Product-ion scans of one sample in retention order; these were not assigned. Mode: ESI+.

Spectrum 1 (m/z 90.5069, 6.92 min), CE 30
#M/Z	I(rel)
44.0495	1.000
72.0808	0.029
45.0525	0.027

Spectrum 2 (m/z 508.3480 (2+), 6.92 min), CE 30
#M/Z	I(rel)
307.2631	1.000
133.0860	0.632
109.1012	0.229
155.0702	0.180
177.1122	0.171
308.2666	0.154
123.1168	0.133
111.0438	0.114
245.2267	0.114
195.0035	0.094
263.2372	0.085
121.1017	0.073
131.0698	0.072
107.0854	0.067

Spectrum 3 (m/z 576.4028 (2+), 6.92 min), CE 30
#M/Z	I(rel)
307.2632	1.000
133.0859	0.842
177.1120	0.252
308.2664	0.171
829.4397	0.114
123.1170	0.104
576.4058	0.080
121.1011	0.075
131.0703	0.074
265.0446	0.072
245.2266	0.068
873.4645	0.062
137.1322	0.056
134.0892	0.055

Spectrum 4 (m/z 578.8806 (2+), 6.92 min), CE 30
#M/Z	I(rel)
833.4709	1.000
307.2632	0.461
877.4965	0.392
834.4730	0.298
133.0860	0.205
311.2943	0.188
878.5028	0.130
963.6190	0.109
919.5957	0.104
701.3921	0.079
1139.7206	0.077
177.1121	0.076
308.2664	0.076
1007.6472	0.075

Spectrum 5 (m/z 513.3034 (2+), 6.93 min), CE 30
#M/Z	I(rel)
513.3029	1.000
1003.6174	0.512
701.3926	0.378
745.4199	0.262
1004.6216	0.248
307.2630	0.224
702.3965	0.129
133.0860	0.106
1007.6539	0.097
746.4217	0.094
1008.6420	0.062
109.1012	0.053
311.2949	0.044
308.2673	0.036

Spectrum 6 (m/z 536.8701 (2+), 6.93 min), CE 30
#M/Z	I(rel)
311.2945	1.000
745.4191	0.857
789.4453	0.261
746.4238	0.213
312.2982	0.164
133.0860	0.113
1055.7059	0.091
1051.6699	0.081
790.4515	0.074
879.6008	0.072
307.2630	0.058
1056.7003	0.057
835.5703	0.053
282.2799	0.053

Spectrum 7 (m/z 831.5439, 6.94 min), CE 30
#M/Z	I(rel)
831.5423	1.000
184.0731	0.011
650.6446	0.007
651.6467	0.006

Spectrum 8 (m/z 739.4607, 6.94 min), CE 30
#M/Z	I(rel)
739.4595	1.000
89.0597	0.019
309.2790	0.015
311.2940	0.014
133.0859	0.012
433.2331	0.008
310.2829	0.006
312.2982	0.006
87.0439	0.006
307.2629	0.005

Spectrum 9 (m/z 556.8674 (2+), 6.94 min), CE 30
#M/Z	I(rel)
789.4451	1.000
833.4714	0.460
311.2947	0.430
307.2631	0.380
790.4479	0.281
133.0861	0.273
834.4734	0.135
919.5983	0.097
1095.6965	0.095
177.1120	0.091
875.5740	0.088
963.6225	0.083
312.2994	0.076
308.2668	0.069

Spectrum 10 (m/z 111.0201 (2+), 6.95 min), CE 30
#M/Z	I(rel)
90.5069	1.000
111.0202	0.647
99.5122	0.535
78.9990	0.430
88.0042	0.268
83.9967	0.134
115.9641	0.094
91.5046	0.091
138.9799	0.073
69.9937	0.067
133.9747	0.063
91.0091	0.057
100.5099	0.055
131.5336	0.054

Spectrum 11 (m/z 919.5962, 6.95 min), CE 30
#M/Z	I(rel)
919.5942	1.000
918.5757	0.023
920.0744	0.008
919.1061	0.008
919.9798	0.006

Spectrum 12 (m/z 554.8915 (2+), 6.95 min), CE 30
#M/Z	I(rel)
307.2631	1.000
133.0860	0.887
177.1121	0.266
308.2663	0.200
131.0702	0.076
785.4128	0.074
123.1170	0.071
245.2272	0.065
121.1011	0.064
221.1376	0.056
161.1323	0.055
309.2750	0.053
134.0893	0.049
175.0969	0.048

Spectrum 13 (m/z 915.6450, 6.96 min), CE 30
#M/Z	I(rel)
307.2629	1.000
311.2942	0.629
308.2664	0.503
133.0859	0.453
312.2972	0.310

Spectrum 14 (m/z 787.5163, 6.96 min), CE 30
#M/Z	I(rel)
787.5168	1.000
184.0733	0.069
124.0870	0.036
125.0710	0.009

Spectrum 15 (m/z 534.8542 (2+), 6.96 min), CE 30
#M/Z	I(rel)
745.4198	1.000
311.2947	0.886
789.4459	0.652
133.0860	0.386
307.2633	0.386
746.4230	0.301
790.4476	0.196
1051.6744	0.184
312.2978	0.177
177.1123	0.135
875.5701	0.107
1052.6836	0.095
831.5427	0.079
919.5983	0.077

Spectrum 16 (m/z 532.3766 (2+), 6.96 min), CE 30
#M/Z	I(rel)
307.2632	1.000
133.0860	0.967
177.1121	0.268
308.2665	0.198
123.1172	0.113
245.2266	0.081
741.3882	0.079
121.1012	0.079
131.0705	0.074
134.0898	0.063
135.1169	0.061
161.1328	0.060
263.2377	0.060
137.1327	0.055

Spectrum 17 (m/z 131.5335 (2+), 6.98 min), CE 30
#M/Z	I(rel)
111.0201	1.000
90.5069	0.748
99.5121	0.561
86.0964	0.399
131.5334	0.128
112.0178	0.125
88.0042	0.112
78.9989	0.110
91.5046	0.085
111.5218	0.081
100.5098	0.064
91.0088	0.046
100.0141	0.038
138.9802	0.033

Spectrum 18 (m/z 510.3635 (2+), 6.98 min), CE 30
#M/Z	I(rel)
133.0860	1.000
307.2633	0.861
177.1122	0.328
109.1012	0.235
308.2664	0.138
123.1168	0.132
741.3880	0.121
697.3605	0.108
245.2270	0.091
131.0704	0.078
263.2373	0.077
121.1010	0.072
175.0967	0.061
147.1161	0.058

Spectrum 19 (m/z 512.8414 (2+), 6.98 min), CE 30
#M/Z	I(rel)
701.3928	1.000
745.4189	0.841
311.2944	0.696
307.2628	0.349
133.0860	0.342
1007.6482	0.317
702.3956	0.262
746.4214	0.236
312.2983	0.130
177.1120	0.129
109.1012	0.129
1008.6473	0.122
831.5413	0.083
875.5734	0.070

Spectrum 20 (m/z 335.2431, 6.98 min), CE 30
#M/Z	I(rel)
226.9353	1.000
205.1070	0.944
221.1020	0.802
237.0963	0.777
181.0345	0.459
246.1344	0.368
261.1731	0.368
57.0697	0.367
149.0455	0.355
165.0396	0.351
279.1823	0.335
295.0408	0.313

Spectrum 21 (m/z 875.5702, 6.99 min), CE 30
#M/Z	I(rel)
875.5685	1.000
874.5593	0.012
876.0171	0.007
875.1203	0.007
875.2115	0.006

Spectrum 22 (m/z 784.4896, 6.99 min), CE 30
#M/Z	I(rel)
784.4888	1.000
311.2942	0.021
312.2977	0.020
89.0596	0.018
308.2661	0.015
307.2632	0.014
133.0858	0.010
95.0854	0.007
184.0731	0.006
309.2715	0.006
339.2890	0.005

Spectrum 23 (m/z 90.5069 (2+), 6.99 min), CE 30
#M/Z	I(rel)
44.0495	1.000
45.0528	0.024
45.2082	0.023
71.2631	0.022
133.3038	0.022
130.5752	0.020
131.7551	0.020
48.6338	0.018
56.2308	0.018
58.0871	0.018
111.6654	0.017

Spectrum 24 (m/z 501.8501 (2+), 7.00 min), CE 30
#M/Z	I(rel)
133.0859	1.000
307.2628	0.794
109.1011	0.331
177.1122	0.192
121.1011	0.139
308.2671	0.135
123.1167	0.135
107.0855	0.104
245.2254	0.095
161.1322	0.082
119.0853	0.069
131.0702	0.067
137.1329	0.061
163.1482	0.060

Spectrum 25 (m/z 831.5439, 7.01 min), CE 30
#M/Z	I(rel)
831.5419	1.000
184.0731	0.007
650.6459	0.007

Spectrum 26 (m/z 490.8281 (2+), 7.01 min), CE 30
#M/Z	I(rel)
701.3924	1.000
657.3666	0.838
963.6229	0.490
307.2628	0.296
702.3962	0.262
964.6248	0.237
658.3703	0.231
109.1012	0.128
133.0861	0.069
123.1170	0.060
787.5192	0.060
263.2373	0.050
831.5466	0.046
311.2950	0.043

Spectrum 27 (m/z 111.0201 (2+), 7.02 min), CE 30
#M/Z	I(rel)
90.5069	1.000
111.0202	0.693
99.5122	0.556
78.9989	0.438
88.0042	0.236
83.9967	0.134
115.9640	0.127
91.5046	0.086
138.9799	0.074
91.0090	0.068
133.9745	0.065
100.5098	0.063
69.9936	0.055
131.5335	0.054

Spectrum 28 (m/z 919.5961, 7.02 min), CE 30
#M/Z	I(rel)
919.5939	1.000
311.2939	0.022
312.2967	0.007

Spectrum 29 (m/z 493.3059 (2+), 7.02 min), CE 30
#M/Z	I(rel)
493.3058	1.000
963.6226	0.797
964.6253	0.360
311.2945	0.293
657.3669	0.275
701.3932	0.171
658.3693	0.092
967.6539	0.088
702.3948	0.058
312.2979	0.057
133.0858	0.043
968.6483	0.042
107.0716	0.035
965.6312	0.034

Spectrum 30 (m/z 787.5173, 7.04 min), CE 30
#M/Z	I(rel)
787.5165	1.000
184.0732	0.034
124.0868	0.014
125.0711	0.005

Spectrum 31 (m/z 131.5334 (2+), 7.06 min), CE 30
#M/Z	I(rel)
111.0202	1.000
90.5069	0.717
99.5122	0.535
86.0964	0.357
112.0178	0.132
88.0042	0.125
131.5334	0.118
78.9989	0.114
91.5046	0.098
111.5219	0.096
100.5099	0.070
100.0141	0.038
91.0090	0.036
138.9802	0.033

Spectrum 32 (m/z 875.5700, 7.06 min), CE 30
#M/Z	I(rel)
875.5688	1.000
875.1212	0.007
876.0170	0.007
875.2121	0.006

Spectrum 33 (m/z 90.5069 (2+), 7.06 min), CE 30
#M/Z	I(rel)
44.0495	1.000
130.8257	0.030
123.9474	0.028
117.5675	0.028
139.9973	0.027
66.4503	0.026

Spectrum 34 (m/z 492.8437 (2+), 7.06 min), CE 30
#M/Z	I(rel)
311.2944	1.000
657.3666	0.972
701.3923	0.646
963.6219	0.516
967.6538	0.316
658.3681	0.221
702.3941	0.168
312.2982	0.156
968.6612	0.149
964.6227	0.078
791.5466	0.070
835.5734	0.063
133.0860	0.061
109.1009	0.057

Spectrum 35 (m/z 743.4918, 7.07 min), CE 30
#M/Z	I(rel)
743.4909	1.000
82.6115	0.048

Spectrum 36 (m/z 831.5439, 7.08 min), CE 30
#M/Z	I(rel)
831.5424	1.000
831.9562	0.007
831.1251	0.007
831.8684	0.006

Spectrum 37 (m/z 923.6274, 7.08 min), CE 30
#M/Z	I(rel)
923.6261	1.000
924.1099	0.007
923.1381	0.006
924.0096	0.006

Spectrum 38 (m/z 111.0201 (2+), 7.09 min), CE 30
#M/Z	I(rel)
90.5069	1.000
111.0201	0.530
99.5122	0.462
78.9989	0.383
88.0042	0.199
83.9967	0.119
115.9641	0.102
91.5046	0.096
138.9798	0.065
69.9937	0.059
91.0090	0.054
133.9746	0.053
131.5334	0.048
100.5098	0.044

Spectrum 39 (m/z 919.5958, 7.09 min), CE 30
#M/Z	I(rel)
311.2942	1.000
919.5946	0.965
312.2975	0.317
133.0858	0.126
177.1119	0.019
134.0891	0.012
117.0910	0.011

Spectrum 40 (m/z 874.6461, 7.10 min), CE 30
#M/Z	I(rel)
311.2943	1.000
133.0859	0.106
312.2977	0.041
177.1119	0.017

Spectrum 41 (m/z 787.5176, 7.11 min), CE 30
#M/Z	I(rel)
787.5164	1.000
184.0732	0.008

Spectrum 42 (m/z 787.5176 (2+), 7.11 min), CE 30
#M/Z	I(rel)
789.5234	1.000
184.0732	0.066
790.5258	0.030

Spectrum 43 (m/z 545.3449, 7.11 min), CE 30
#M/Z	I(rel)
545.3414	1.000
307.2630	0.020
89.0598	0.006
81.0699	0.005
95.0855	0.005

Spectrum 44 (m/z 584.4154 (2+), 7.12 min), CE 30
#M/Z	I(rel)
257.2261	1.000
329.2472	0.694
161.1323	0.230
133.0859	0.172
229.1949	0.099
177.1119	0.055
283.1753	0.038
258.2302	0.031
330.2502	0.031
829.4365	0.024
175.1482	0.023
307.2619	0.018
371.2265	0.017
321.2788	0.015

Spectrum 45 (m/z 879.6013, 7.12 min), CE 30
#M/Z	I(rel)
879.5997	1.000
880.0485	0.007
879.1487	0.007
879.9595	0.006
879.2403	0.005

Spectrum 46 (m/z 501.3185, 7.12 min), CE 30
#M/Z	I(rel)
501.3161	1.000
307.2633	0.015

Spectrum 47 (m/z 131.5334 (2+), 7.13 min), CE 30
#M/Z	I(rel)
111.0201	1.000
90.5068	0.697
99.5121	0.540
86.0964	0.307
112.0178	0.136
88.0042	0.128
131.5333	0.126
78.9989	0.114
91.5046	0.092
111.5218	0.090
100.5098	0.071
91.0088	0.039
100.0140	0.034
138.9799	0.032

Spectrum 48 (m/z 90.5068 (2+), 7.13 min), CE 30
#M/Z	I(rel)
44.0495	1.000
72.0810	0.072
90.5069	0.045
56.7769	0.043
74.7875	0.042
52.4236	0.038
51.9627	0.035
156.9739	0.035
103.4825	0.034
84.4100	0.034
86.2023	0.033
87.5875	0.032

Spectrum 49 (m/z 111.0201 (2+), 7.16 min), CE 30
#M/Z	I(rel)
90.5068	1.000
111.0201	0.579
99.5121	0.510
78.9989	0.399
88.0041	0.221
83.9967	0.153
115.9640	0.118
91.5046	0.092
138.9800	0.073
69.9936	0.066
133.9743	0.062
91.0089	0.061
100.5098	0.042
131.5332	0.041

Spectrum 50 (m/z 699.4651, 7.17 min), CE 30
#M/Z	I(rel)
699.4645	1.000
699.7852	0.006
699.1455	0.006
699.2120	0.006
699.7123	0.005

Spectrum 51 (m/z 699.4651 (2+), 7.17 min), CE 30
#M/Z	I(rel)
701.4738	1.000
702.4813	0.025

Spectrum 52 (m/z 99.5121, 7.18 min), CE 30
#M/Z	I(rel)
69.0335	1.000
58.0289	0.692
83.0855	0.421
55.0542	0.338

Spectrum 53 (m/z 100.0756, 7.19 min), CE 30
#M/Z	I(rel)
100.0756	1.000
59.0604	0.046

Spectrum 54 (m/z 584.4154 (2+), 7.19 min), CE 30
#M/Z	I(rel)
257.2263	1.000
329.2474	0.724
133.0860	0.255
161.1325	0.214
177.1120	0.103
229.1951	0.060
258.2294	0.048
283.2639	0.046
330.2508	0.037
283.1769	0.037
215.1793	0.031
843.4595	0.030
307.2623	0.029
371.2258	0.026

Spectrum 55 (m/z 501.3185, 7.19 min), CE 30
#M/Z	I(rel)
501.3163	1.000
307.2638	0.011

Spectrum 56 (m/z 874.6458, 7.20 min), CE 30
#M/Z	I(rel)
311.2943	1.000
133.0858	0.113
312.2976	0.043
177.1118	0.020

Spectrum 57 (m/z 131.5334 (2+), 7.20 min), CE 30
#M/Z	I(rel)
111.0201	1.000
90.5068	0.827
99.5121	0.548
86.0963	0.262
112.0177	0.134
88.0042	0.124
131.5334	0.120
91.5045	0.114
78.9989	0.112
111.5217	0.090
100.5098	0.078
91.0087	0.045
69.9935	0.038
100.0140	0.038

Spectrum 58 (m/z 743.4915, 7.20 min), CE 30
#M/Z	I(rel)
743.4909	1.000
311.2942	0.016
308.2946	0.015
306.2780	0.013
89.0597	0.010
307.2824	0.008
312.2986	0.008
184.0735	0.006
133.0859	0.006
309.3014	0.006
195.0025	0.005

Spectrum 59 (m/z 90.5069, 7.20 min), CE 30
#M/Z	I(rel)
44.0495	1.000
72.0807	0.112
78.9989	0.041

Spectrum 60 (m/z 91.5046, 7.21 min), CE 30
#M/Z	I(rel)
45.0530	1.000
57.6459	0.603
74.9370	0.460

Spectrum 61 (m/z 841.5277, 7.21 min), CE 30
#M/Z	I(rel)
841.5269	1.000
89.0596	0.021
307.2628	0.018
133.0858	0.015
308.2667	0.009
95.0854	0.006

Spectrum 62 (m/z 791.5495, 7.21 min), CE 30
#M/Z	I(rel)
791.5486	1.000
87.9514	0.046
307.2631	0.010
184.0732	0.008
89.0597	0.006

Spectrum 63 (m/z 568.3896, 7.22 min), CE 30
#M/Z	I(rel)
568.3898	1.000
89.0597	0.007
339.3227	0.006

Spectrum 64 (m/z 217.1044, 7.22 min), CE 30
#M/Z	I(rel)
217.1043	1.000
101.8904	0.007
83.0093	0.006
84.0245	0.006
207.8086	0.006

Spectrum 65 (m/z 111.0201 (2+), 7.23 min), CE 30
#M/Z	I(rel)
90.5068	1.000
111.0201	0.595
99.5121	0.484
78.9989	0.418
88.0042	0.218
83.9967	0.134
115.9640	0.120
91.5046	0.101
138.9799	0.075
69.9936	0.062
133.9746	0.051
100.5097	0.049
79.9967	0.045
91.0091	0.045

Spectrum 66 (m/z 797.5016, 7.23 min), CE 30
#M/Z	I(rel)
797.5011	1.000
89.0596	0.024
133.0859	0.014
307.2633	0.013
184.0730	0.012
95.0855	0.007
308.2660	0.006
87.0440	0.006
517.2599	0.006

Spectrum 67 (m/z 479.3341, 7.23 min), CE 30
#M/Z	I(rel)
479.3336	1.000
257.2263	0.012

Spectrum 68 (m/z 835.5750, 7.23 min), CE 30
#M/Z	I(rel)
835.5742	1.000
173.0784	0.014
307.2630	0.010
89.0597	0.008
321.2786	0.006

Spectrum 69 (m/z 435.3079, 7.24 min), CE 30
#M/Z	I(rel)
435.3076	1.000
257.2264	0.011
89.0598	0.010
133.0857	0.007

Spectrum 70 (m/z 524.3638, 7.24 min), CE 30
#M/Z	I(rel)
524.3636	1.000
89.0598	0.009
71.0856	0.007
95.0854	0.007
133.0856	0.006
81.0697	0.006
109.1008	0.006

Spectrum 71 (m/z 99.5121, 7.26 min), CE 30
#M/Z	I(rel)
69.0335	1.000
72.0807	0.847
58.0289	0.673
83.0853	0.456
65.9628	0.410

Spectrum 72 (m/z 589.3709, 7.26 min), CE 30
#M/Z	I(rel)
589.3668	1.000
307.2610	0.015
89.0596	0.012
81.0698	0.009
95.0854	0.009
306.2791	0.008
311.2933	0.007
133.0862	0.006
109.1011	0.006

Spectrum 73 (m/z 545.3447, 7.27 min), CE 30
#M/Z	I(rel)
545.3408	1.000
307.2628	0.027
95.0854	0.009
81.0697	0.009
89.0597	0.007

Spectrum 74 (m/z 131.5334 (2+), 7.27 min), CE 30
#M/Z	I(rel)
111.0201	1.000
90.5069	0.974
99.5121	0.628
86.0964	0.171
78.9989	0.163
88.0042	0.125
112.0178	0.121
131.5334	0.109
91.5045	0.107
111.5218	0.086
100.5098	0.068
91.0088	0.063
69.9936	0.043
115.9639	0.042

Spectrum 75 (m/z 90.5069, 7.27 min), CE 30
#M/Z	I(rel)
44.0495	1.000
72.0806	0.078
69.0842	0.054

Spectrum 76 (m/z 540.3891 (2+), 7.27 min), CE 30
#M/Z	I(rel)
257.2261	1.000
329.2473	0.688
229.1947	0.306
133.0858	0.211
161.1324	0.171
177.1119	0.070
258.2294	0.039
239.1489	0.037
330.2518	0.028
741.3849	0.026
119.0857	0.026
327.2034	0.024
321.2779	0.021
175.1481	0.017

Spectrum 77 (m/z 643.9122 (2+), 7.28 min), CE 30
#M/Z	I(rel)
309.2787	1.000
961.5164	0.828
962.5204	0.312
310.2824	0.161
1005.5643	0.151
1049.6519	0.121
1093.6837	0.092
785.4088	0.080
829.4349	0.080
1137.7100	0.079
1006.5717	0.063
741.3929	0.059
873.4547	0.055
1094.6888	0.049

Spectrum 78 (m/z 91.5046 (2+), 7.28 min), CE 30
#M/Z	I(rel)
79.9971	1.000
65.7594	0.971
69.2705	0.943
133.3317	0.877
68.3376	0.818
164.1086	0.771

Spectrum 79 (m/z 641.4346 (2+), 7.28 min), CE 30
#M/Z	I(rel)
309.2786	1.000
133.0859	0.230
622.6121	0.175
623.6159	0.138
310.2814	0.134
282.2787	0.104
300.2896	0.096
177.1120	0.071
264.2688	0.061
155.0705	0.044
604.6021	0.039
626.4207	0.034
318.3001	0.029
340.3578	0.025

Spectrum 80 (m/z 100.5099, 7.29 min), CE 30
#M/Z	I(rel)
59.0604	1.000
60.0444	0.107

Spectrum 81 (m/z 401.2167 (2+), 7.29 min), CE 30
#M/Z	I(rel)
352.6782	1.000
353.1799	0.385
373.1914	0.380
373.6929	0.154
139.9878	0.118
647.4225	0.097
353.6770	0.076
459.2662	0.040
648.2863	0.039
648.4261	0.038
324.6471	0.031
374.1924	0.029
147.1167	0.019
345.1629	0.015

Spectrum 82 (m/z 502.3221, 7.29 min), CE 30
#M/Z	I(rel)
502.3197	1.000
89.0594	0.008
81.0698	0.006

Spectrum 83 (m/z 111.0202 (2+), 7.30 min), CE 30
#M/Z	I(rel)
90.5069	1.000
111.0202	0.506
99.5122	0.479
78.9989	0.406
88.0042	0.183
83.9967	0.158
115.9640	0.116
91.5046	0.098
138.9801	0.071
69.9936	0.070
91.0090	0.061
133.9746	0.046
100.5099	0.042
131.5333	0.037

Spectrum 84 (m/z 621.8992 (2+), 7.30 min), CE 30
#M/Z	I(rel)
309.2788	1.000
917.4906	0.880
918.4938	0.311
961.5311	0.181
310.2821	0.166
1005.6375	0.140
1049.6575	0.128
133.0858	0.099
1093.6876	0.081
785.4117	0.079
920.5556	0.078
921.0650	0.069
962.5421	0.062
1006.6375	0.058

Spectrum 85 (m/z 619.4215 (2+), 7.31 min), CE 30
#M/Z	I(rel)
309.2787	1.000
133.0860	0.259
310.2821	0.205
601.4328	0.095
177.1121	0.072
155.0702	0.049
311.2911	0.040
131.0705	0.034
527.4813	0.033
135.1166	0.028
787.4278	0.027
545.4922	0.026
920.5592	0.025
787.9319	0.025

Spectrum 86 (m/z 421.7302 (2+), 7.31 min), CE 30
#M/Z	I(rel)
352.6782	1.000
353.1799	0.397
373.1916	0.385
373.6932	0.149
139.9878	0.108
647.4220	0.097
353.6778	0.085
648.4269	0.039
374.1903	0.030
648.2883	0.028
352.6357	0.017
459.2653	0.015
147.1169	0.012
649.2896	0.011

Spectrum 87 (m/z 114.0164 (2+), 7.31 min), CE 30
#M/Z	I(rel)
114.0164	1.000
93.5032	0.918
102.5084	0.757
91.0005	0.458
81.9952	0.357
93.0053	0.173
92.5033	0.146
102.0105	0.134
134.5298	0.115
101.5086	0.113
121.9566	0.090
139.9671	0.084
144.9721	0.082
90.0006	0.080

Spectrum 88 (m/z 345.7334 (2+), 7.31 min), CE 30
#M/Z	I(rel)
95.0854	1.000
81.0699	0.853
109.1011	0.667
85.1013	0.546
411.2028	0.473
83.0854	0.402
243.0161	0.343
123.1165	0.318
257.0323	0.312
215.0216	0.264
231.0157	0.250
97.1011	0.229
263.2355	0.227
211.0451	0.223

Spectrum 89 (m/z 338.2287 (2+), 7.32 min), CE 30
#M/Z	I(rel)
81.0698	1.000
95.0854	0.699
83.0855	0.566
97.1010	0.421
109.1010	0.303
227.1646	0.279
93.0699	0.246
121.1011	0.239
241.1794	0.238
135.1173	0.192
255.1952	0.171
269.2112	0.148
79.0542	0.146
107.0851	0.146

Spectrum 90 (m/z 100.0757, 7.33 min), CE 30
#M/Z	I(rel)
100.0756	1.000
59.0604	0.036

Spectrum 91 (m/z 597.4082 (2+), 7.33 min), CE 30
#M/Z	I(rel)
309.2785	1.000
133.0858	0.251
310.2820	0.152
177.1121	0.067
155.0700	0.053
131.0700	0.025
199.0962	0.021
173.0802	0.020
265.2518	0.018
578.5856	0.016
166.0912	0.016
129.0547	0.016
175.0962	0.015
353.3042	0.013

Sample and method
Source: Lacticaseibacillus casei
MS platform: Thermo Orbitrap Exploris 120
Run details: genotype: evolved strain; material: bacterial cells; method: positive ion mode, reversed phase; treatment: hydrogen peroxide oxidative stress; time: 2 hours; dose: 1.5 mM; medium: MRS
Study: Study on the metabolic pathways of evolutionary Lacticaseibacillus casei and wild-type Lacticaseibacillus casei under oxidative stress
